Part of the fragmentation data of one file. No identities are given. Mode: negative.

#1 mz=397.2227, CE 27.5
s (above 20% of base peak) | 59.012; 71.012; 85.028; 101.023; 113.023
m (5-20%) | 57.033; 73.028; 83.013; 89.023; 95.013; 99.008; 119.034; 161.045; 397.223
w (below 5%) | 55.018; 58.005; 69.033; 71.049; 72.016; 72.992; 81.033; 84.020; 86.031; 87.007; 97.028; 99.044; 112.016; 114.026; 125.023; 131.034; 139.003; 143.034; 179.107; 193.050; 235.170

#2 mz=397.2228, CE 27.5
s (above 20% of base peak) | 59.012; 71.013; 85.028; 95.013; 101.023; 113.023
m (5-20%) | 57.033; 73.028; 83.013; 89.023; 99.008; 161.045; 397.223
w (below 5%) | 55.018; 58.005; 69.033; 71.049; 72.016; 72.992; 81.033; 84.020; 86.032; 87.008; 97.028; 99.044; 112.015; 114.027; 119.034; 125.024; 131.034; 139.002; 143.034; 165.127; 179.107; 193.050; 235.171

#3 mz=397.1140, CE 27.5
s (above 20% of base peak) | 93.033; 173.045
m (5-20%) | 59.012; 71.013; 137.023; 149.023; 164.047; 223.061
w (below 5%) | 67.018; 69.033; 69.892; 101.023; 109.029; 111.044; 121.028; 147.044; 155.034; 160.015; 174.048; 175.039; 191.055; 397.115

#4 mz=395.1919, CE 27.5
s (above 20% of base peak) | 59.012; 71.012; 73.028; 85.028; 101.023; 113.023; 249.134; 395.192
m (5-20%) | 83.013; 89.023; 99.008; 161.045; 215.071; 250.138
w (below 5%) | 55.018; 57.033; 58.005; 69.033; 72.992; 86.000; 87.008; 95.012; 97.028; 102.027; 103.039; 111.007; 119.034; 125.023; 129.018; 143.034; 159.029; 173.045; 190.026; 191.034; 191.055; 293.124

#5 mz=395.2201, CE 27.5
s (above 20% of base peak) | 78.958; 152.995
m (5-20%) | 96.968; 395.220
w (below 5%) | 59.012; 150.979; 153.998; 171.005; 241.217

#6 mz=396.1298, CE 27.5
s (above 20% of base peak) | 59.013
w (below 5%) | 60.016; 68.013; 71.013; 73.028; 85.028; 101.023; 110.023; 113.023; 147.045; 149.060; 161.045; 203.056; 230.066; 263.150; 264.154

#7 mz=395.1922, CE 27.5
s (above 20% of base peak) | 59.013; 71.013; 73.028; 85.028; 101.023; 113.023; 263.150; 395.192
m (5-20%) | 55.018; 57.033; 83.013; 89.023; 99.008; 161.045; 215.071; 264.154; 271.025; 300.028; 315.051
w (below 5%) | 58.005; 69.033; 72.992; 87.007; 95.013; 97.028; 111.008; 115.039; 125.024; 129.018; 131.034; 143.034; 149.045; 159.029; 191.055; 233.066; 255.030

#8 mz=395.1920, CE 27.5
s (above 20% of base peak) | 59.013; 71.012; 73.028; 85.028; 101.023; 263.150; 395.192
m (5-20%) | 55.018; 83.012; 89.023; 99.008; 113.023; 161.045; 215.071; 264.153
w (below 5%) | 57.033; 69.033; 72.992; 75.007; 87.008; 95.012; 97.028; 102.027; 111.007; 125.023; 131.034; 143.034; 149.044; 159.030; 173.045; 173.060; 233.066; 271.025; 300.028; 315.052; 349.186

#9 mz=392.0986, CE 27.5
s (above 20% of base peak) | 93.033; 147.044; 173.045; 174.055; 191.055; 218.045
m (5-20%) | 59.013; 71.012; 85.028; 111.044; 133.028; 135.044; 137.024; 155.034; 191.035; 200.035; 392.100
w (below 5%) | 65.997; 67.018; 71.069; 78.957; 87.008; 109.028; 113.024; 119.049; 127.039; 134.036; 145.028; 148.048; 151.039; 178.026; 179.034; 212.055; 219.048; 245.827

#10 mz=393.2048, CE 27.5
s (above 20% of base peak) | 78.958; 152.995
m (5-20%) | 96.968; 393.201
w (below 5%) | 59.013; 95.049; 150.980; 153.998; 171.006; 174.991; 183.011; 217.003; 239.202; 277.217; 295.229; 311.168

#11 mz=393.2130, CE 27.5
s (above 20% of base peak) | 59.012
w (below 5%) | 217.003

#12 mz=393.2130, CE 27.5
s (above 20% of base peak) | 59.013

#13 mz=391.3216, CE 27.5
s (above 20% of base peak) | 391.322
m (5-20%) | 59.013
w (below 5%) | 57.033; 81.033; 97.065; 122.036; 165.127; 175.042; 183.174; 197.191; 255.234; 349.310; 387.044; 389.306

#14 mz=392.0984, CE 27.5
s (above 20% of base peak) | 191.055; 200.035
m (5-20%) | 85.028; 93.033; 135.044; 147.044; 173.024; 173.045; 218.045; 392.098
w (below 5%) | 59.012; 67.018; 70.103; 71.013; 87.008; 102.985; 111.044; 127.039; 133.029; 134.036; 137.023; 145.029; 151.038; 155.034; 158.186; 159.012; 171.027; 174.018; 174.055; 179.034; 192.058; 217.267; 230.067; 230.747

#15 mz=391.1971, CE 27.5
s (above 20% of base peak) | 59.013
m (5-20%) | 71.012; 89.023; 119.034
w (below 5%) | 60.016; 85.028; 101.023; 113.023; 137.024; 179.056; 331.176; 376.155

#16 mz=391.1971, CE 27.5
s (above 20% of base peak) | 59.012
w (below 5%) | 217.002

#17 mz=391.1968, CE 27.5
s (above 20% of base peak) | 59.012
m (5-20%) | 71.012; 101.023
w (below 5%) | 60.016; 73.028; 85.028; 89.023; 113.023; 119.034; 161.045; 187.133; 237.056; 331.178; 349.187

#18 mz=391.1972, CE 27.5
s (above 20% of base peak) | 59.013
m (5-20%) | 89.023
w (below 5%) | 71.013; 101.023; 113.023; 119.034; 179.056; 391.196

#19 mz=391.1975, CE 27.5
s (above 20% of base peak) | 59.012; 71.013
m (5-20%) | 73.028; 85.028; 89.023; 101.023; 113.023; 119.034; 161.045; 349.186
w (below 5%) | 57.033; 58.005; 60.016; 72.992; 83.013; 87.007; 95.013; 99.008; 125.023; 141.091; 143.034; 169.122; 171.102; 179.055; 187.133; 191.055; 253.144; 331.176; 391.198

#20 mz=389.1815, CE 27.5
s (above 20% of base peak) | 59.012
m (5-20%) | 71.013; 73.028; 85.028; 89.023; 97.065; 101.023; 113.023; 167.107; 185.118; 347.171
w (below 5%) | 57.033; 60.016; 69.033; 83.013; 87.008; 95.013; 99.008; 119.034; 127.075; 149.096; 161.045; 227.072; 329.160; 389.179

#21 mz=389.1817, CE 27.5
s (above 20% of base peak) | 165.128; 183.138; 227.128
m (5-20%) | 59.012; 71.013; 228.132
w (below 5%) | 57.033; 73.028; 85.028; 89.023; 101.023; 111.081; 113.023; 166.131; 184.142; 197.154; 207.138; 209.118; 225.150; 251.128; 269.139; 389.181

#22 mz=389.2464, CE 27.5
s (above 20% of base peak) | 59.012; 66.445; 86.054; 131.249; 135.787; 161.531; 213.927; 229.427

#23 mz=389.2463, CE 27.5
s (above 20% of base peak) | 59.012; 136.093; 186.865; 229.946; 293.133

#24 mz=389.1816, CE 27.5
s (above 20% of base peak) | 59.013
m (5-20%) | 71.013; 73.028; 85.028; 89.023; 97.065; 101.023; 113.023; 167.107; 185.118; 347.170; 389.183
w (below 5%) | 57.033; 60.016; 69.033; 71.049; 83.012; 87.008; 95.013; 99.008; 119.034; 127.075; 161.045; 227.071; 329.161; 371.245

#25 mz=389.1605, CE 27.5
s (above 20% of base peak) | 59.013; 163.039; 175.039; 176.047; 180.042; 189.055; 190.063; 191.070; 193.050; 205.086; 207.065; 208.073; 359.150; 389.160
m (5-20%) | 71.012; 73.028; 85.028; 89.023; 101.023; 113.023; 121.029; 137.024; 145.029; 147.044; 151.039; 173.023; 174.032; 177.055; 188.047; 194.058; 203.071; 223.097; 347.173; 360.154; 374.138
w (below 5%) | 344.126

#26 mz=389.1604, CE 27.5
s (above 20% of base peak) | 175.039; 190.063; 191.070; 205.086; 359.150
m (5-20%) | 59.012; 121.028; 147.044; 163.039; 174.031; 176.047; 180.042; 188.047; 189.055; 193.050; 194.057; 207.066; 208.073; 360.153
w (below 5%) | 71.012; 73.028; 85.028; 89.023; 101.023; 113.023; 137.023; 145.029; 162.031; 165.019; 173.024; 177.055; 179.033; 192.074; 203.070; 344.126; 347.170

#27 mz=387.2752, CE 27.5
s (above 20% of base peak) | 59.013
m (5-20%) | 71.012; 89.023; 101.023; 113.024; 119.034; 119.118; 141.016; 164.931; 275.881
w (below 5%) | 70.880; 74.899; 116.913

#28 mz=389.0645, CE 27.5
s (above 20% of base peak) | 59.012; 93.033; 135.044; 173.045; 191.055; 353.088
m (5-20%) | 67.018; 71.012; 85.028; 87.007; 111.044; 179.034
w (below 5%) | 60.992; 73.028; 79.054; 83.013; 89.023; 97.065; 99.008; 101.023; 107.049; 109.028; 113.023; 115.075; 119.034; 127.039; 133.028; 134.036; 137.023; 155.034; 161.023; 161.045; 174.048; 192.059; 354.091; 389.065

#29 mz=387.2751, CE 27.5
s (above 20% of base peak) | 59.012
m (5-20%) | 71.012; 89.023; 186.184; 195.970; 229.986; 253.216; 254.804; 375.260

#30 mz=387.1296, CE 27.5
s (above 20% of base peak) | 59.013; 71.013; 89.023; 177.018; 192.042; 207.066
m (5-20%) | 85.028; 101.023; 113.023; 119.034; 140.010; 141.018; 191.055; 208.069
w (below 5%) | 58.005; 72.992; 83.013; 87.008; 93.033; 95.012; 95.049; 99.008; 121.028; 123.044; 125.023; 139.002; 149.023; 151.039; 163.112; 173.044; 178.024; 191.038; 193.047; 224.031; 225.076; 303.073

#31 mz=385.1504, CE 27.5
s (above 20% of base peak) | 59.013; 112.987; 142.998; 174.016; 211.133; 223.134; 267.124
m (5-20%) | 57.033; 71.012; 72.992; 99.007; 173.008; 175.024; 205.123; 263.129; 307.120; 367.140; 385.150
w (below 5%) | 73.028; 83.013; 83.049; 85.028; 89.023; 101.023; 111.007; 115.002; 117.019; 156.005; 179.143; 183.139; 195.138; 213.102; 235.134; 251.129; 279.125; 349.128

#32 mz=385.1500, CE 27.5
s (above 20% of base peak) | 112.987; 142.998; 174.016; 211.133; 223.133; 267.124; 367.139
m (5-20%) | 59.012; 71.013; 72.992; 83.049; 99.008; 173.008; 175.023; 205.123; 263.129; 287.130; 307.120; 385.151
w (below 5%) | 57.033; 68.997; 73.028; 75.008; 83.012; 87.008; 101.023; 115.003; 117.018; 124.987; 137.023; 156.005; 183.138; 195.139; 323.149; 325.130; 349.129

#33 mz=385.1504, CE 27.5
s (above 20% of base peak) | 59.012
m (5-20%) | 71.013; 73.028; 83.049; 85.028; 89.023; 101.023; 113.023
w (below 5%) | 55.018; 72.992; 83.013; 93.033; 99.008; 119.034; 137.023; 143.034; 159.029; 161.045; 174.016; 182.045; 191.056; 205.123

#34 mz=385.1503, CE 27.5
s (above 20% of base peak) | 59.012
w (below 5%) | 71.013; 73.028; 85.028; 89.023; 101.023; 113.023; 181.050; 191.056

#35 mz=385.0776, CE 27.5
s (above 20% of base peak) | 93.033; 149.023; 191.055; 193.013
m (5-20%) | 85.028; 87.008; 121.028; 137.023; 139.039; 167.034; 173.045; 385.077
w (below 5%) | 59.013; 67.018; 71.012; 72.992; 81.033; 95.049; 105.033; 109.029; 111.044; 123.008; 123.044; 125.023; 127.039; 135.044; 136.016; 151.039; 155.034; 165.018; 192.059; 194.017; 211.024; 223.063; 247.045; 367.067

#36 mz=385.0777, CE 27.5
s (above 20% of base peak) | 93.033; 149.023; 167.034; 173.045; 191.055; 193.013
m (5-20%) | 85.028; 87.007; 95.049; 111.044; 121.029; 123.007; 123.044; 135.044; 137.023; 139.039; 208.037; 211.024; 223.060; 385.074
w (below 5%) | 59.012; 67.018; 71.012; 72.992; 81.033; 95.012; 97.028; 105.033; 109.028; 124.015; 155.034; 164.046; 165.018; 174.048; 179.034; 192.059

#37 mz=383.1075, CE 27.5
s (above 20% of base peak) | 103.919; 122.893; 233.003; 262.007; 383.108
m (5-20%) | 59.012; 71.012; 92.919; 141.091; 316.017
w (below 5%) | 73.028; 85.028; 87.008; 87.924; 89.023; 101.023; 108.914; 113.023; 123.945; 141.912; 148.909; 160.945; 161.044; 184.945; 185.953; 204.935; 204.972; 230.987; 231.023; 256.968; 260.998; 263.012; 275.014; 323.099; 341.109; 346.027

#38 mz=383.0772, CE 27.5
s (above 20% of base peak) | 121.028; 383.077
m (5-20%) | 59.013; 191.034; 225.055; 295.061; 311.092; 313.072; 339.087
w (below 5%) | 68.997; 71.013; 89.023; 101.023; 113.023; 119.050; 122.032; 147.044; 149.024; 161.044; 181.065; 251.071; 296.063; 312.095; 314.075; 323.097; 340.090; 341.109

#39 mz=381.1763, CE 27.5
s (above 20% of base peak) | 59.012
w (below 5%) | 98.198

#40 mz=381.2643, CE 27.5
s (above 20% of base peak) | 181.123; 199.133
m (5-20%) | 59.012; 179.107; 200.137
w (below 5%) | 69.954; 151.112; 152.995; 153.127; 163.112; 165.128; 170.058; 182.126; 195.101; 197.118; 215.128; 217.003; 363.254; 381.265

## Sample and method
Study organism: Hemerocallis fulva
Instrument: Q Exactive
Title: Reference metabolome of Hemerocallis fulva, several tissues, redundant spectra removed
